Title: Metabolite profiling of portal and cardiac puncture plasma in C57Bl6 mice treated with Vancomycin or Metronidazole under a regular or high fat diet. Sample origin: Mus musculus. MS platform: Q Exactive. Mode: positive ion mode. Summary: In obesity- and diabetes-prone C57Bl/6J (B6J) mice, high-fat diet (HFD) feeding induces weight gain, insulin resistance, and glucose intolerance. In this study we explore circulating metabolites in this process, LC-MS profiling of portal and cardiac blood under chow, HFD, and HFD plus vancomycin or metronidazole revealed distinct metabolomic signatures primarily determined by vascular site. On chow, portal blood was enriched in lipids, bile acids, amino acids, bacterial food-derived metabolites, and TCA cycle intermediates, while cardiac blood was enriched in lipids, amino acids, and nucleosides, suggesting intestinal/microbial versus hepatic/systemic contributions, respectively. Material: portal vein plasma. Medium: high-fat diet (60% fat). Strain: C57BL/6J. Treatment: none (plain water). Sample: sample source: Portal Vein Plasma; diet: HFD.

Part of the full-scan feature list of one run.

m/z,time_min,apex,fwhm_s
760.477,1.65,2.1e5,4
197.153,1.65,2.1e5,5
634.411,1.65,2.0e5,7
355.282,1.65,1.9e5,4
250.986,1.65,1.9e5,5
269.246,1.65,1.9e5,4
427.303,1.65,1.9e5,6
788.509,1.65,1.8e5,4
184.096,1.65,1.8e5,2
411.271,1.65,1.7e5,4
662.405,1.66,1.6e6,3
674.405,1.66,7.0e5,4
443.309,1.66,6.0e5,3
376.267,1.66,5.0e5,4
604.437,1.66,3.6e5,4
616.400,1.66,3.3e5,6
487.324,1.66,3.1e5,4
442.168,1.66,2.8e5,4
316.246,1.66,2.8e5,3
578.255,1.66,2.8e5,4
295.225,1.66,2.7e5,8
225.183,1.66,2.6e5,6
264.052,1.66,2.1e5,2
359.277,1.66,2.0e5,5
415.279,1.66,1.7e5,3
446.307,1.66,2.1e6,6
504.352,1.66,8.0e5,5
590.422,1.66,7.5e5,4
359.240,1.66,4.9e5,4
541.370,1.66,4.0e5,3
297.240,1.66,3.6e5,6
662.442,1.66,3.4e5,4
534.326,1.66,2.0e5,5
581.362,1.66,1.9e5,3
325.235,1.66,1.7e5,4
490.335,1.67,2.6e6,4
734.462,1.67,1.6e6,4
559.380,1.67,8.7e5,4
648.390,1.67,8.7e5,3
303.229,1.67,7.1e5,3
660.390,1.67,6.1e5,5
362.251,1.67,5.4e5,6
223.168,1.67,5.2e5,6
149.059,1.67,3.6e5,4
753.432,1.67,3.3e5,4
676.456,1.67,3.1e5,4
602.386,1.67,2.9e5,5
588.370,1.67,2.8e5,4
227.062,1.67,2.0e5,3
473.308,1.67,1.7e6,3
455.297,1.67,4.7e5,3
285.092,1.67,2.5e5,3
463.375,1.67,1.9e5,3
476.319,1.68,2.5e6,5
459.292,1.68,1.7e6,4
634.375,1.68,7.4e5,3
223.987,1.68,7.3e5,4
383.364,1.68,3.2e5,2
385.344,1.68,2.7e5,3
121.100,1.68,2.1e5,4
666.613,1.68,7.9e5,4
441.281,1.68,4.7e5,4
662.478,1.68,4.7e5,5
374.250,1.68,4.2e5,9
161.132,1.68,4.1e5,3
243.209,1.68,2.8e5,3
632.359,1.68,2.6e5,5
606.380,1.68,2.3e5,4
149.132,1.68,2.0e5,2
620.396,1.68,1.9e5,5
621.362,1.68,1.9e5,2
383.328,1.68,1.8e5,4
92.335,1.68,1.7e5,2
720.447,1.69,1.2e6,4
545.366,1.69,1.0e6,4
648.463,1.69,4.1e5,4
135.116,1.69,4.1e5,3
646.374,1.69,4.0e5,5
175.147,1.69,3.7e5,3
165.090,1.69,3.3e5,4
263.126,1.69,3.0e5,6
648.426,1.69,2.8e5,5
147.116,1.69,2.7e5,3
746.462,1.69,2.4e5,5
257.225,1.69,1.8e5,2
203.178,1.69,1.8e5,2
527.355,1.69,4.3e5,4
569.306,1.69,1.7e5,2
391.282,1.69,2.1e6,3
467.259,1.69,1.0e6,3
599.411,1.69,4.6e5,4
620.359,1.69,4.5e5,3
355.261,1.69,3.4e5,3
606.345,1.69,3.0e5,4
663.481,1.69,2.3e5,3
437.191,1.69,1.8e5,2
792.503,1.69,1.8e5,2
283.261,1.69,1.8e5,6
373.271,1.70,9.8e5,3
706.431,1.70,7.6e5,4
539.316,1.70,6.6e5,3
639.402,1.70,6.4e5,3
502.241,1.70,6.2e5,4
574.391,1.70,6.1e5,5
354.261,1.70,3.4e5,3
450.294,1.70,2.7e5,2
318.197,1.70,2.7e5,4
693.418,1.70,2.6e5,3
560.340,1.70,2.3e5,4
430.276,1.70,2.0e5,5
341.266,1.70,1.9e5,4
517.334,1.70,2.8e6,4
274.199,1.70,7.9e5,9
617.422,1.70,4.4e5,4
472.287,1.70,2.6e5,2
453.243,1.70,1.9e5,2
588.407,1.70,1.9e5,7
499.323,1.71,1.7e6,4
334.220,1.71,1.4e6,5
413.250,1.71,1.2e6,3
646.535,1.71,7.9e5,3
325.250,1.71,3.1e5,2
578.350,1.71,3.0e5,3
449.146,1.71,2.4e5,3
271.204,1.71,2.2e5,3
327.251,1.71,2.1e5,5
541.274,1.71,2.1e5,2
502.262,1.71,2.0e5,6
546.325,1.71,1.8e5,2
353.245,1.71,3.0e6,3
620.432,1.71,1.4e6,4
317.193,1.71,1.3e6,5
320.204,1.71,6.5e5,4
439.228,1.71,5.5e5,3
560.376,1.71,5.0e5,6
636.454,1.71,4.8e5,4
418.173,1.71,3.3e5,5
303.178,1.71,3.0e5,6
589.391,1.71,2.2e5,3
394.223,1.71,2.1e5,2
600.414,1.71,2.1e5,3
478.202,1.71,2.1e5,2
335.234,1.71,1.8e5,3
399.235,1.72,2.1e6,3
692.415,1.72,5.9e5,4
345.225,1.72,5.0e5,8
315.132,1.72,3.4e5,5
345.261,1.72,2.8e5,5
243.194,1.72,2.5e5,3
585.395,1.72,2.1e5,2
575.394,1.72,2.0e5,3
133.519,1.72,1.8e5,2
525.301,1.72,3.0e6,3
458.271,1.72,2.7e6,6
571.380,1.72,1.5e6,4
500.327,1.72,5.1e5,2
678.400,1.72,4.3e5,3
444.292,1.72,3.0e5,6
335.223,1.72,2.6e5,2
522.235,1.72,1.9e5,2
419.280,1.72,1.7e5,4
490.306,1.73,1.2e6,2
431.297,1.73,1.1e6,5
611.371,1.73,9.7e5,3
306.189,1.73,8.9e5,4
448.324,1.73,6.7e5,4
671.266,1.73,6.6e5,3
441.245,1.73,5.3e5,9
157.049,1.73,3.9e5,5
294.152,1.73,3.4e5,5
650.369,1.73,3.1e5,2
476.215,1.73,2.7e5,3
130.084,1.73,2.5e5,2
664.385,1.73,2.3e5,4
219.194,1.73,2.1e5,4
415.180,1.73,2.0e5,5
331.245,1.73,6.9e5,4
479.258,1.73,1.8e5,7
115.832,1.73,1.8e5,2
277.126,1.74,2.0e6,5
557.364,1.74,3.2e5,4
597.357,1.74,2.7e5,2
101.059,1.74,2.7e5,5
478.231,1.74,2.2e5,2
546.361,1.74,2.7e6,5
592.402,1.74,2.0e6,3
465.243,1.74,1.3e6,6
385.219,1.74,1.3e6,3
511.285,1.74,1.1e6,3
403.266,1.74,9.8e5,5
608.423,1.74,9.3e5,3
203.090,1.74,4.9e5,5
397.219,1.74,4.5e5,5
650.639,1.74,4.2e5,3
348.235,1.74,4.1e5,7
435.312,1.74,3.7e5,3
273.215,1.74,3.4e5,3
551.316,1.74,2.8e5,5
672.269,1.74,2.6e5,2
438.215,1.74,2.2e5,2
497.269,1.74,2.0e6,3
648.624,1.74,1.2e6,3
299.219,1.74,1.1e6,4
622.608,1.74,9.0e5,3
238.179,1.74,5.3e5,3
451.227,1.74,5.2e5,5
516.314,1.74,4.8e5,3
597.267,1.74,3.7e5,3
276.142,1.74,2.5e5,2
621.596,1.74,2.2e5,2
83.060,1.74,2.1e5,18
267.170,1.75,1.6e6,3
420.293,1.75,1.1e6,4
583.341,1.75,5.9e5,4
411.234,1.75,5.5e5,5
416.261,1.75,2.7e5,6
256.189,1.75,2.5e6,3
392.225,1.75,1.8e6,3
317.230,1.75,1.4e6,4
375.199,1.75,9.3e5,3
385.256,1.75,7.8e5,3
371.204,1.75,6.2e5,4
313.235,1.75,5.5e5,5
630.613,1.75,4.1e5,3
253.178,1.75,3.7e5,5
636.624,1.75,3.2e5,2
604.599,1.75,3.2e5,3
646.608,1.75,3.1e5,2
178.085,1.75,3.1e5,2
469.276,1.75,2.8e5,2
211.108,1.75,2.7e5,2
230.174,1.75,2.7e5,2
140.999,1.75,1.9e5,2
461.272,1.76,2.6e6,3
504.313,1.76,1.8e6,3
346.220,1.76,1.7e6,5
87.044,1.76,1.5e6,3
222.169,1.76,1.5e6,3
543.349,1.76,1.3e6,3
437.212,1.76,8.2e5,6
156.137,1.76,6.0e5,3
620.592,1.76,5.2e5,3
129.090,1.76,4.7e5,7
157.121,1.76,4.6e5,5
385.292,1.76,4.5e5,3
265.178,1.76,2.9e5,4
287.220,1.76,2.8e5,2
388.157,1.76,2.6e5,4
530.337,1.76,2.3e5,3
360.235,1.76,2.9e6,5
430.240,1.76,2.0e6,6
378.210,1.76,9.3e5,3
389.251,1.76,7.9e5,6
425.250,1.76,7.3e5,4
378.246,1.76,6.3e5,6
456.256,1.76,4.3e5,4
657.250,1.76,3.4e5,4
288.215,1.76,3.0e5,4
269.209,1.76,2.9e5,4
383.203,1.76,2.7e5,3
279.111,1.76,2.7e5,4
102.091,1.76,2.5e5,1
170.117,1.76,2.2e5,3
389.287,1.77,2.9e6,3
432.189,1.77,2.6e6,4
371.276,1.77,2.5e6,3
447.256,1.77,2.4e6,3
564.370,1.77,1.7e6,3
483.253,1.77,1.3e6,4
406.277,1.77,1.3e6,4
232.153,1.77,1.3e6,6
371.240,1.77,1.2e6,4
364.230,1.77,1.1e6,3
392.261,1.77,1.0e6,4
444.256,1.77,9.2e5,5
327.214,1.77,8.9e5,6
357.224,1.77,8.4e5,3
401.251,1.77,7.1e5,6
361.183,1.77,6.3e5,3
272.184,1.77,5.9e5,4
203.127,1.77,5.6e5,4
333.188,1.77,5.4e5,3
325.198,1.77,5.2e5,4
347.204,1.77,5.1e5,5
139.111,1.77,4.8e5,4
242.174,1.77,4.6e5,3
290.158,1.77,4.6e5,3
403.303,1.77,4.6e5,4
448.184,1.77,4.2e5,3
419.280,1.77,3.9e5,2
428.225,1.77,3.6e5,2
594.578,1.77,2.9e5,2
174.148,1.77,2.3e5,2
159.064,1.77,2.0e5,2
375.271,1.77,2.9e6,3
218.137,1.77,2.4e6,6
490.297,1.77,2.3e6,3
332.204,1.77,1.9e6,4
358.219,1.77,1.8e6,6
417.282,1.77,1.4e6,6
246.168,1.77,9.7e5,5
375.235,1.77,7.3e5,7
306.225,1.77,4.0e5,3
217.142,1.77,3.6e5,3
492.351,1.77,3.3e5,3
419.260,1.77,3.0e5,2
339.214,1.77,2.8e5,4
330.225,1.77,2.3e5,4
357.261,1.78,2.8e6,3
276.215,1.78,2.0e6,5
550.356,1.78,1.8e6,3
273.204,1.78,8.7e5,4
515.318,1.78,5.6e5,4
86.096,1.78,4.5e5,2
413.214,1.78,4.1e5,11
666.634,1.78,3.5e5,2
255.194,1.78,3.5e5,6
316.181,1.78,3.0e5,3
115.075,1.78,2.9e5,3
509.269,1.78,2.2e5,4
330.197,1.78,2.1e5,3
344.213,1.78,1.9e5,5
350.215,1.78,1.4e6,4
318.189,1.78,1.2e6,4
304.173,1.78,1.2e6,5
416.225,1.78,8.4e5,4
329.147,1.78,6.5e5,5
387.235,1.78,6.1e5,5
124.111,1.78,3.2e5,3
374.178,1.78,3.2e5,3
249.147,1.78,3.2e5,6
313.162,1.78,3.0e5,3
418.276,1.78,1.1e6,9
242.181,1.78,6.0e5,4
210.148,1.78,5.6e5,3
185.127,1.78,5.1e5,2
313.139,1.78,5.0e5,2
364.194,1.78,4.0e5,2
298.199,1.78,3.4e5,3
286.199,1.78,3.3e5,5
333.208,1.78,3.3e5,4
168.101,1.78,2.3e5,2
406.313,1.79,2.4e6,4
390.209,1.79,1.9e6,4
315.178,1.79,1.7e6,6
329.193,1.79,1.4e6,6
469.238,1.79,1.3e6,3
228.158,1.79,1.3e6,3
641.255,1.79,1.3e6,5
344.204,1.79,1.1e6,6
402.208,1.79,8.7e5,4
376.275,1.79,6.8e5,3
404.261,1.79,6.8e5,7
423.211,1.79,6.7e5,3
409.180,1.79,5.1e5,4
423.196,1.79,4.6e5,6
463.227,1.79,4.5e5,3
83.084,1.79,4.3e5,4
216.158,1.79,4.0e5,3
495.253,1.79,4.0e5,4
483.292,1.79,4.0e5,5
262.036,1.79,3.8e5,3
569.326,1.79,3.1e5,3
555.310,1.79,2.5e5,3
395.164,1.79,2.3e5,2
344.226,1.79,2.2e5,2
155.106,1.79,1.8e6,10
476.282,1.79,1.5e6,4
376.193,1.79,1.1e6,3
269.127,1.79,9.8e5,5
455.222,1.79,9.1e5,3
538.517,1.79,8.7e5,3
301.162,1.79,8.3e5,5
221.152,1.79,7.7e5,3
97.101,1.79,6.5e5,2
295.188,1.79,5.3e5,4
279.157,1.79,4.4e5,6
491.282,1.79,3.2e5,3
302.193,1.79,2.7e5,7
237.111,1.80,1.1e6,5
419.225,1.80,9.7e5,3
320.240,1.80,6.4e5,4
268.152,1.80,5.2e5,5
207.137,1.80,4.7e5,7
322.183,1.80,4.6e5,3
311.219,1.80,4.3e5,5
143.106,1.80,4.2e5,5
388.203,1.80,3.9e5,4
336.199,1.80,3.7e5,3
133.100,1.80,3.6e5,5
78.459,1.80,2.6e5,2
239.163,1.80,2.6e6,4
256.153,1.80,1.9e6,5
222.057,1.80,1.2e6,3
109.101,1.80,9.4e5,5
473.271,1.80,9.2e5,4
287.147,1.80,8.7e5,6
441.206,1.80,7.0e5,2
407.317,1.80,6.0e5,3
173.116,1.80,5.9e5,5
